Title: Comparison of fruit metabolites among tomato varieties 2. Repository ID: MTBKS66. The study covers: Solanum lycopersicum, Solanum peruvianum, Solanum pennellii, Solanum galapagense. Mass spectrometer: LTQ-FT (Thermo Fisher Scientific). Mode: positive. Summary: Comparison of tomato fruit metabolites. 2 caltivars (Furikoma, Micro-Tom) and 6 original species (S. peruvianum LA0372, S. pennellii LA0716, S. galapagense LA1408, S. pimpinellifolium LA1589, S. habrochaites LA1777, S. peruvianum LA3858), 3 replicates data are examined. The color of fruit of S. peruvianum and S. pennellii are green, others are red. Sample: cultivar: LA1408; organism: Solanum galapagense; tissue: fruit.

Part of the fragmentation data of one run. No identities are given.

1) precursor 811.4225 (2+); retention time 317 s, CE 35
```text
666.2023   15
666.9238   5
680.2584   60
681.0728   18
722.8671   12
723.6131   5
736.7946   100
737.4893   31
788.5736   25
793.1657   4
793.7681   7
1065.3966   4
1066.5024   9
1164.4678   10
1165.5225   20
1166.5198   6
1221.5670   5
1222.5139   9
```

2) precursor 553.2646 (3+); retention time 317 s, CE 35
```text
425.8878   16
451.3830   14
457.0480   22
460.6580   14
533.5331   17
538.2696   15
542.1578   33
575.5045   33
621.7037   14
622.5876   14
631.9880   67
676.5214   32
681.6362   14
690.5466   100
691.3795   14
701.5640   29
733.2404   35
747.0234   15
```

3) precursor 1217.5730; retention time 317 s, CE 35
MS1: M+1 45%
```text
610.1661   89
766.0355   82
778.1370   100
779.1788   38
821.4884   92
```

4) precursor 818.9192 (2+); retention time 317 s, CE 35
```text
666.0149   33
680.0041   86
722.6196   27
736.3318   60
736.9539   56
744.5711   16
777.7928   65
778.4255   34
786.3687   100
787.0634   95
801.0741   22
801.8951   14
994.4883   18
1065.4542   24
1066.5348   14
1164.4966   71
1165.5657   31
1221.5189   21
```

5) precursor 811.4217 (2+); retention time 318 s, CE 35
```text
666.1843   11
679.7846   12
680.4852   46
722.9415   13
728.4651   4
736.2830   17
737.0048   100
737.9670   4
788.4793   19
793.3516   6
794.0351   8
802.2852   5
1065.5175   5
1066.4762   6
1164.4702   7
1165.4927   15
1166.4910   6
1222.5482   8
```

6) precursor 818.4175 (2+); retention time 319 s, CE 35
```text
472.2701   9
642.3345   7
665.7815   11
679.7766   36
680.4046   19
722.2661   8
736.5643   77
744.5188   13
778.0549   59
786.5829   100
800.7242   9
801.4496   16
994.4746   8
1065.5248   17
1164.5166   41
1165.5546   19
1221.5464   15
1222.6997   8
```

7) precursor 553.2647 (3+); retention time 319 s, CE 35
```text
451.4991   12
457.1311   14
473.7625   12
529.3931   15
532.3616   19
533.5280   16
541.7241   30
547.3196   18
575.5372   31
621.9711   18
632.0380   53
676.4244   27
682.0854   23
690.5455   100
691.4726   16
701.5117   26
733.0435   20
746.9932   17
```

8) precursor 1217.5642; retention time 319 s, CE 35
```text
608.2339   100
782.3697   39
```

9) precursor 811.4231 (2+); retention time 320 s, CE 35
```text
666.2534   8
666.9570   5
679.9787   17
680.6564   37
723.0063   14
736.9670   100
788.5139   21
793.6480   8
802.1534   3
995.4531   4
1065.6150   4
1066.5227   5
1164.5203   7
1165.5708   15
1166.5385   5
1222.6339   6
```

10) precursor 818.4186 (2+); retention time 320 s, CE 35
```text
472.2943   8
665.9508   12
679.9872   55
722.7726   12
736.3580   44
736.9689   19
744.2230   10
777.9656   53
786.5876   100
800.8217   13
801.6187   8
994.3918   11
1065.4895   20
1066.4281   8
1164.5620   42
1165.6313   16
1221.4900   16
1222.5378   9
```

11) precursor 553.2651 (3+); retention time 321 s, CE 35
```text
425.8754   35
451.4416   34
457.1228   24
468.2559   22
489.9681   24
532.0340   21
532.9818   23
533.7620   32
538.4927   38
541.7484   60
575.4286   47
622.4054   28
631.9862   86
676.5740   55
690.3057   100
691.0330   85
701.4999   31
733.0499   37
```

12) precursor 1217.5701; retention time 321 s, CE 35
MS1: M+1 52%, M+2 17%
```text
584.4904   27
609.6440   100
811.0671   37
839.8324   23
901.2990   44
```

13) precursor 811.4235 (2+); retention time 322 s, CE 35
```text
666.1802   11
667.0157   4
680.2166   36
680.9805   15
722.8221   13
727.9319   5
736.7654   100
737.5963   29
788.3167   14
789.1443   5
793.5207   5
794.2053   6
802.1265   4
1065.3846   5
1066.4266   6
1164.6357   9
1165.5435   16
1222.5537   10
```

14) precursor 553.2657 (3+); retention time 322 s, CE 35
```text
460.6429   27
489.6047   28
504.1417   28
533.0091   29
533.8145   26
538.5735   31
542.1895   36
547.3278   28
575.4239   50
621.9043   45
632.0734   92
676.5981   49
690.2549   100
690.9358   64
701.3019   37
701.9695   37
733.1103   44
747.0358   32
```

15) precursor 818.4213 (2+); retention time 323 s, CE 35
```text
472.3071   8
665.9958   16
680.0247   54
722.3334   7
736.2189   41
736.8618   26
744.5554   15
777.7755   36
778.4073   13
786.5789   100
800.7006   9
801.4383   7
994.3449   10
1065.4170   16
1164.4675   41
1165.4956   17
1221.5162   9
1222.5435   8
```

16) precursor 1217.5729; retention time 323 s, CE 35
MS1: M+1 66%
```text
395.1443   100
397.0459   27
608.5630   49
780.6879   29
859.4208   47
971.4453   16
1040.4421   23
1159.3630   30
```

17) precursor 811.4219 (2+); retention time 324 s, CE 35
```text
666.3350   15
680.1817   45
680.9749   19
722.9794   15
728.1743   5
736.7838   100
737.5067   36
788.4900   19
793.6600   12
802.2587   5
995.5540   5
1065.3893   4
1066.4751   6
1164.5490   11
1165.4897   17
1166.5288   4
1222.5643   9
1223.5596   5
```

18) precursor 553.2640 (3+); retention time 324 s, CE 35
```text
425.9507   27
451.4827   26
457.0986   22
481.4282   21
527.9382   20
538.3750   31
541.9857   56
575.4872   47
621.9796   41
631.7293   56
632.5328   38
676.9991   26
681.7108   29
690.2485   100
690.9339   71
701.5756   43
733.0803   32
747.0266   25
```

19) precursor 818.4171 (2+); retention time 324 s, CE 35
```text
472.2941   7
642.2650   7
665.9883   17
680.0261   49
687.8280   7
722.5510   17
736.2166   41
736.9740   26
744.9776   9
778.0020   41
786.5715   100
801.1113   17
994.4428   13
1065.4307   14
1066.4423   6
1164.5470   32
1165.5923   16
1221.4070   12
```

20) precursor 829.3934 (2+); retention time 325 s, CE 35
```text
344.3657   8
583.2972   100
584.3561   23
680.3111   13
700.7863   8
701.4951   7
707.4700   9
710.0875   30
797.7142   16
808.4300   6
811.7488   14
812.5983   14
978.4123   8
1057.6368   15
1058.3943   27
1059.4115   16
1075.3232   25
1076.3125   14
```

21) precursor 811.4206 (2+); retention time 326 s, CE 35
```text
666.1721   12
666.9883   4
680.1851   48
680.9627   13
722.7373   12
723.4798   4
736.7164   100
737.4809   21
788.2969   17
789.0486   5
793.1464   5
802.0129   5
1065.4341   5
1066.4781   5
1164.5272   12
1165.5715   17
1166.5875   4
1222.6211   7
```

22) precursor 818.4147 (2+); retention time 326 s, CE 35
```text
472.3633   6
665.8135   13
680.0093   50
688.0496   10
722.3344   10
736.3060   44
736.9535   19
744.5129   12
777.7885   35
778.4310   18
786.5914   100
800.6889   10
801.4030   8
994.3992   11
1065.4347   18
1164.4558   42
1165.5651   15
1221.5216   12
```

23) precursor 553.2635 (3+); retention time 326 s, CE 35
```text
425.9118   28
451.4315   29
468.0638   27
519.7101   34
528.3738   29
533.9371   36
541.6884   55
542.4171   28
575.4174   51
622.5248   27
631.6896   57
632.6061   54
676.3692   66
681.9045   34
690.2884   100
691.0651   75
701.3234   38
733.1273   41
```

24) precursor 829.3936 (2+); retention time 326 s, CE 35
```text
583.3141   100
584.3086   17
631.9750   7
680.3245   11
701.0486   12
707.2627   6
709.8852   25
797.3819   10
811.7630   10
812.5505   14
960.3361   7
1040.1990   8
1057.4479   19
1058.3344   40
1059.2825   12
1075.3556   27
1076.3112   10
1619.7225   8
```

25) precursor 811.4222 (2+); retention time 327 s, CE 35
```text
665.8222   5
666.5925   15
671.1331   3
680.2590   50
680.9964   17
723.0380   21
728.1014   7
736.7885   100
737.4729   33
788.5091   22
793.7133   11
995.4480   4
1065.4587   4
1066.4666   6
1164.6898   10
1165.5494   18
1166.5880   5
1222.5192   7
```

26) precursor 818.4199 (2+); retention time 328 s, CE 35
```text
665.8429   12
680.0419   57
722.5963   21
736.2889   51
736.8998   25
744.5090   15
777.7408   39
778.5211   13
786.5987   100
801.2040   21
808.4280   5
994.3945   12
1065.4518   18
1164.4597   41
1165.5879   19
1221.6062   14
1222.5253   5
1358.5701   7
```

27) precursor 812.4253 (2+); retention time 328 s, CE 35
```text
666.3459   6
667.2026   14
680.2532   17
681.1371   52
681.9866   8
723.1586   14
724.0251   8
729.2003   5
737.0726   61
737.9569   100
789.2729   25
794.8066   12
1165.4996   10
1166.5366   14
1167.5642   12
1222.6771   5
1223.5955   5
1224.5732   5
```

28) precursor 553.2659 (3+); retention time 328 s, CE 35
```text
425.7289   13
451.4174   13
457.2198   15
532.1431   21
533.4434   13
541.7217   52
575.5737   27
621.8771   15
630.5923   16
631.9916   51
676.5275   34
680.8224   13
681.9488   13
690.5465   100
701.4611   32
732.8459   12
733.6038   21
747.0641   13
```

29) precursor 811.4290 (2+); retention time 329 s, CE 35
```text
666.1886   14
666.9068   4
679.8041   11
680.5087   53
722.9616   17
736.4179   27
737.0408   100
737.9575   5
788.3556   18
793.5612   11
801.9916   5
1065.3624   5
1066.3513   6
1164.4766   10
1165.4746   17
1166.4587   6
1221.5155   4
1222.5098   7
```

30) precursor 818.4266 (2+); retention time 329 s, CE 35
```text
571.3576   7
665.9640   17
679.8067   36
680.4495   22
687.7103   8
722.3047   10
736.4659   66
744.4803   16
777.9681   46
786.5876   100
800.8436   9
801.4448   10
994.4070   12
1065.4175   20
1164.5010   42
1165.6301   19
1221.5114   14
1358.5225   8
```

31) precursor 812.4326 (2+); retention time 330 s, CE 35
```text
667.1803   16
680.2524   22
681.1606   52
723.0457   8
723.9152   16
729.0839   7
737.0059   69
737.8199   100
738.5254   17
789.4869   35
794.6912   15
803.0906   7
1067.5081   7
1165.4971   11
1166.5339   13
1167.5272   14
1223.5315   9
1224.5518   7
```

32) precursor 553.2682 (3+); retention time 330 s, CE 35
```text
425.9347   37
457.1038   31
460.8492   24
481.1487   22
529.4810   22
533.5679   48
541.8511   64
575.5237   65
621.8470   39
631.9874   87
676.2908   30
676.9954   36
681.6497   22
690.3052   100
690.9372   76
701.4272   28
733.0929   41
747.0972   26
```

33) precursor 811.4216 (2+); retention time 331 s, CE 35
```text
666.2053   13
680.2183   49
680.9903   15
722.6603   14
723.4579   5
728.1666   9
736.7427   100
737.4611   36
788.2789   16
789.0464   9
793.6755   12
802.0853   4
1065.6593   6
1066.4612   8
1164.5154   10
1165.4893   21
1166.4276   6
1222.5962   9
```

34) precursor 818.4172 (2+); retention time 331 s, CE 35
```text
665.9001   18
680.0431   58
722.5596   13
727.7626   8
736.5498   66
744.1750   10
777.9943   51
786.6093   100
800.7933   7
801.4218   9
808.3322   7
994.4489   9
1065.4072   16
1066.5647   8
1164.5355   43
1165.6216   21
1221.5085   15
1358.4760   8
```

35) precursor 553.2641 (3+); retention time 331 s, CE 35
```text
451.3552   23
457.1682   29
466.6458   21
481.1093   34
527.7443   21
532.2580   29
533.4929   28
538.4250   33
541.7042   40
542.3909   25
575.5093   54
622.0055   32
632.0314   78
676.5084   51
690.3591   100
691.0280   76
701.6111   44
733.1177   42
```

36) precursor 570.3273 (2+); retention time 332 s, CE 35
```text
483.0524   5
491.7990   3
505.9998   7
539.6597   6
541.5436   100
548.6303   6
561.4886   12
```

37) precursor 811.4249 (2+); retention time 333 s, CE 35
```text
666.4367   11
679.8004   8
680.4655   39
722.8327   9
723.5175   4
727.9051   3
736.9348   100
738.0438   4
788.5051   17
793.8817   4
802.1348   3
1065.5468   4
1066.4695   4
1164.4993   6
1165.5580   15
1166.5425   5
1221.5918   3
1222.6130   5
```

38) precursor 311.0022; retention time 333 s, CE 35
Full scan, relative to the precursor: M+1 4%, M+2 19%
```text
174.9157   4
177.0498   4
202.0400   3
203.1167   8
204.2614   10
205.0378   14
209.1444   6
210.1684   7
212.1325   3
244.0248   3
245.0247   30
245.9794   12
247.0196   59
248.1135   8
268.0453   16
269.0231   37
282.1385   12
282.9660   100
```

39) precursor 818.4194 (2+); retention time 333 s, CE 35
```text
472.3431   7
665.8044   11
679.9947   48
722.5897   14
736.3594   41
736.9719   18
744.2175   10
777.8475   34
778.5546   14
786.6168   100
801.0226   22
994.5174   8
1065.4551   18
1066.4380   7
1164.5454   45
1165.5992   19
1221.4708   17
1222.5651   10
```

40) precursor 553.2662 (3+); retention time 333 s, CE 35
```text
425.9168   25
457.1484   19
481.4757   18
532.1459   19
533.7235   30
538.4939   22
541.5961   22
542.2190   28
575.2641   22
575.9781   23
631.8160   40
632.5021   38
676.2999   19
690.5094   100
691.4822   22
701.6169   23
733.0547   25
746.9993   20
```

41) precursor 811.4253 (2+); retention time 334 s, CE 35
```text
666.2703   12
680.2087   48
680.9965   15
722.7417   12
727.9738   6
736.7287   100
737.4547   29
788.2417   13
789.0595   7
793.1773   3
793.7832   8
801.9114   4
1065.4170   4
1066.4542   7
1164.4885   10
1165.5173   18
1166.5654   4
1222.5338   6
```

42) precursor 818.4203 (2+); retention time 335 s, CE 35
```text
472.1434   7
665.8084   11
666.4242   8
680.0031   58
722.6398   16
736.5200   65
744.7165   11
777.9886   55
786.5807   100
801.1656   16
994.3357   8
1065.4329   18
1066.4644   7
1164.4756   40
1165.6018   16
1221.4224   14
1222.4905   7
1358.5773   7
```

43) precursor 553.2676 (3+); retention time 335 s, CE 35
```text
425.7630   20
451.3188   15
457.0179   15
460.7867   20
481.1047   16
532.2092   21
533.5739   23
542.0521   44
575.4523   33
622.4922   19
631.7187   30
632.3417   22
676.5119   29
681.6112   18
690.5518   100
701.5375   26
733.0509   27
746.9299   16
```

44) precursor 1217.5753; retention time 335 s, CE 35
```text
364.4722   66
606.9738   100
608.2499   38
1005.3644   38
```

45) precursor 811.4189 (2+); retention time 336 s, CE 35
```text
666.1585   11
680.0334   20
680.6448   41
723.0088   16
727.7897   3
728.5759   4
736.8109   100
737.5014   21
788.5367   18
793.7027   9
802.0996   5
995.4728   3
1065.4132   3
1066.4404   7
1164.4937   7
1165.5068   17
1166.5026   6
1222.5205   8
```

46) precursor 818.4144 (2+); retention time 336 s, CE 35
```text
472.2328   9
666.0641   18
679.8192   33
680.4636   12
722.5530   15
736.2717   35
736.8782   23
744.4373   12
777.7900   34
778.5046   10
786.5933   100
801.0369   18
994.4030   8
1065.4197   16
1066.5282   8
1164.4563   33
1165.6155   17
1221.4844   11
```

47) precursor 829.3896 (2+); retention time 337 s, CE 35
```text
344.3616   6
583.3376   100
584.4315   13
680.3569   12
692.4942   8
701.0635   9
707.5074   9
710.0128   29
808.5606   7
811.7339   11
812.5182   14
960.3833   7
978.3061   8
1057.4075   14
1058.3243   37
1059.2932   13
1075.4175   23
1619.8147   7
```

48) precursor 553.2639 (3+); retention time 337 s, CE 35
```text
425.8480   25
451.5864   17
457.2081   18
532.2289   21
533.3630   15
541.5391   18
542.1418   35
575.5101   43
621.8672   15
622.6920   16
631.9475   50
676.5334   35
690.4583   100
691.4514   16
701.6080   30
732.8376   22
733.7099   15
747.1547   21
```

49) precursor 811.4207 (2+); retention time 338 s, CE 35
```text
665.6838   6
666.5504   18
680.2670   56
681.0966   15
722.8426   11
723.5239   5
728.1692   7
736.8102   100
737.5664   46
788.5605   23
793.3498   7
794.0229   7
1065.3765   7
1066.5361   9
1164.4827   8
1165.4543   20
1166.6304   6
1222.6013   6
```

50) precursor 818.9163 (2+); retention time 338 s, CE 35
```text
679.7586   24
680.4422   27
722.6779   11
736.3082   43
736.9359   22
744.2706   13
745.0284   8
777.8546   27
778.5934   21
786.6566   100
787.5869   13
800.6993   10
801.5955   17
1065.4880   12
1066.5142   10
1164.5479   37
1165.5012   19
1221.4751   11
```

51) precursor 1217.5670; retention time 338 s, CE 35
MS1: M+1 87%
```text
450.3141   47
961.0929   100
1096.6294   75
1197.3948   63
```

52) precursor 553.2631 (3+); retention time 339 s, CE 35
```text
451.4314   31
457.0842   28
460.7167   20
528.0554   19
529.5207   22
532.0336   30
533.7147   36
538.2120   26
541.8981   68
575.5008   65
632.0535   87
676.5380   49
682.1368   31
690.3798   100
691.0721   55
701.5876   41
733.0574   26
747.0960   24
```

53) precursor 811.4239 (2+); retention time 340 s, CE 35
```text
666.2722   14
666.9279   5
679.8207   11
680.4923   63
722.8015   16
728.0605   8
736.5093   44
737.1187   100
788.2866   18
788.9882   8
793.3088   5
793.9960   8
1065.4343   6
1066.4597   7
1164.6223   14
1165.5625   19
1166.5513   5
1222.5282   10
```

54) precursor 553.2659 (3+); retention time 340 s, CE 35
```text
451.3800   20
457.1627   24
533.9112   20
538.2195   15
541.8380   49
566.3151   17
575.3287   17
576.0250   19
621.7736   20
630.4940   15
632.0047   71
668.0936   16
676.5508   33
682.0229   15
690.5452   100
691.4348   20
701.4980   20
732.7734   17
```

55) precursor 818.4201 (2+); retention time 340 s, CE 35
```text
472.3393   8
665.9472   15
680.1207   56
736.2558   37
736.9507   20
744.4608   13
777.7492   38
778.4682   25
786.5446   100
800.7863   9
801.4175   8
994.4240   9
1065.4570   15
1066.4473   9
1164.4233   41
1165.5060   19
1221.4312   13
1358.5359   11
```

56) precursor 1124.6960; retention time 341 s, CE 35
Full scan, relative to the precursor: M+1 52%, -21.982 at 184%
```text
995.5620   8
1038.5541   4
1065.6780   30
1066.6127   100
1067.5881   3
1096.6025   4
1105.8149   8
1106.6292   23
```

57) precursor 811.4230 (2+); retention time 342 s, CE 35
```text
666.4761   17
680.2045   46
680.9740   21
722.7773   15
723.6390   4
728.1281   7
736.7603   100
737.5135   39
788.4471   24
789.1600   5
793.2469   5
794.0950   8
995.4641   5
1066.4397   7
1164.6882   9
1165.6248   16
1166.4893   7
1222.5789   8
```

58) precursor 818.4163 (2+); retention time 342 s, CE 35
```text
665.8439   10
680.0258   50
722.4172   10
736.2429   40
736.8816   24
744.1995   12
744.8945   9
777.9659   60
786.5883   100
800.8422   12
801.6656   9
994.4627   10
1065.4546   25
1164.5167   39
1165.6130   13
1221.4779   15
1222.4736   8
1358.6741   11
```

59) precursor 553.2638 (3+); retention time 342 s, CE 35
```text
425.8774   14
451.5108   15
457.1164   13
481.1683   19
533.7070   15
538.5007   17
541.9380   37
575.2599   14
576.0397   19
621.7387   13
631.7380   25
632.5215   26
676.5273   32
681.6970   14
690.5225   100
701.4551   18
733.0551   16
746.9156   13
```

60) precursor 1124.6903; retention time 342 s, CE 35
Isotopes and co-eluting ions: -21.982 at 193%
```text
995.6235   7
1038.6926   4
1065.7607   12
1066.6095   100
1067.6865   5
1096.4998   4
1105.8960   3
1106.5991   25
```

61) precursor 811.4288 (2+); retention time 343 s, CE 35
```text
666.2228   10
667.0046   5
680.2076   40
681.0298   15
722.8328   15
728.1687   6
736.8129   100
737.5656   26
788.3038   14
788.9818   8
793.7578   10
1065.5354   4
1066.5010   7
1164.5791   9
1165.5116   17
1166.5691   5
1222.5557   8
1223.6912   3
```

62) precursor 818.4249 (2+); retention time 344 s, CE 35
```text
472.3204   8
665.7982   13
680.0283   52
688.2303   10
722.7048   13
736.4618   68
744.9522   8
777.7725   38
778.4330   17
786.6128   100
800.8184   10
801.4261   11
994.4645   14
1065.4481   20
1164.4945   37
1165.6279   17
1221.5845   14
1358.5638   9
```

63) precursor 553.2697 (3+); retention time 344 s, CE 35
```text
425.8748   17
457.0328   22
532.3144   13
533.2379   12
533.9849   16
538.5726   16
541.5673   35
542.4379   15
575.5090   38
622.4631   13
631.8798   38
676.5338   36
681.9451   20
690.5162   100
691.4368   14
701.5366   23
733.0109   25
747.0704   14
```

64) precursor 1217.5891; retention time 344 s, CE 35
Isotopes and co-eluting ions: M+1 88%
```text
450.2317   100
607.2032   92
608.3127   70
1185.3944   25
```

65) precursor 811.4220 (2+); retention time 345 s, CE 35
```text
666.3184   15
680.2380   46
681.1011   15
722.8051   15
723.6555   5
727.7017   4
736.7947   100
737.4962   42
788.5653   19
793.2197   5
794.0756   9
802.1628   6
1065.3383   4
1066.4948   7
1164.5748   8
1165.5153   18
1166.4474   7
1222.5276   7
```

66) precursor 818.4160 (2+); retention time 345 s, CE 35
```text
666.0375   19
680.0089   43
722.5462   12
736.2786   43
736.9623   26
744.4680   15
778.0029   37
786.5652   100
801.0889   15
808.4092   8
994.3557   9
1065.4480   18
1066.5388   7
1164.4692   41
1165.4915   20
1221.5410   16
1222.5353   8
1358.5813   9
```

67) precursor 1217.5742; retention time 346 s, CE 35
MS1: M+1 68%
```text
523.7634   71
608.6097   33
753.5678   71
1081.3879   100
```

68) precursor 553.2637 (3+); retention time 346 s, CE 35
```text
425.8655   14
451.3344   12
468.0443   14
533.5349   15
542.1598   30
575.2637   16
576.0074   16
622.1133   22
631.7512   29
632.4923   23
676.2343   14
676.9877   19
681.6402   13
690.5408   100
691.4356   14
701.5361   21
732.9839   22
747.0992   13
```

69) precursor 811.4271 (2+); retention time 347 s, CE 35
```text
666.1990   11
680.2602   41
680.9932   12
722.9589   14
736.9111   100
737.9681   4
788.4436   20
793.6233   9
1065.3584   4
1066.3514   6
1164.6350   9
1165.5536   13
1166.4878   5
1222.5112   7
```

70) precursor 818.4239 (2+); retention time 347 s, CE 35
```text
665.9991   27
680.0245   90
688.0045   14
722.5791   16
736.2656   62
736.8932   32
744.2600   15
777.4081   14
778.0688   74
786.3090   100
786.9638   58
800.7785   13
801.5914   21
808.3215   12
1065.4182   28
1164.4646   62
1165.4937   29
1221.4929   23
```

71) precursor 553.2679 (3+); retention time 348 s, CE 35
```text
425.9200   14
457.0738   15
466.3763   12
481.1749   12
529.5353   13
532.2732   17
533.5527   21
538.1606   12
541.7541   24
575.4728   35
621.9246   24
632.0320   57
676.5287   37
681.7261   15
690.5087   100
701.5703   21
733.0190   22
747.0700   16
```

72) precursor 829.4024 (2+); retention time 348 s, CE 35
```text
344.3226   7
583.3083   100
584.3102   24
632.1408   9
680.3353   10
701.0609   10
707.5129   8
710.1063   28
797.6205   9
808.3894   7
812.0698   18
812.9909   7
978.4405   7
1057.3402   8
1058.3606   38
1059.3120   17
1075.3677   24
1076.3990   10
```

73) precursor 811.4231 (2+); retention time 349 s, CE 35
```text
666.5776   14
679.8044   11
680.6151   63
722.8218   10
723.4900   7
727.9225   7
736.7372   100
737.4703   34
788.5357   19
793.9169   6
802.0820   4
1065.4270   5
1066.4266   7
1164.5288   8
1165.5015   20
1166.4680   7
1221.5619   4
1222.5172   7
```

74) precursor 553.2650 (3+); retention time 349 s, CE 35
```text
425.9620   14
457.1686   20
468.0958   13
481.2823   20
527.9806   13
533.7042   18
538.3947   14
541.7047   21
575.2768   21
621.8112   21
631.9438   44
676.2590   15
677.0770   20
690.4954   100
691.4059   15
701.2640   16
702.0986   12
733.1049   14
```
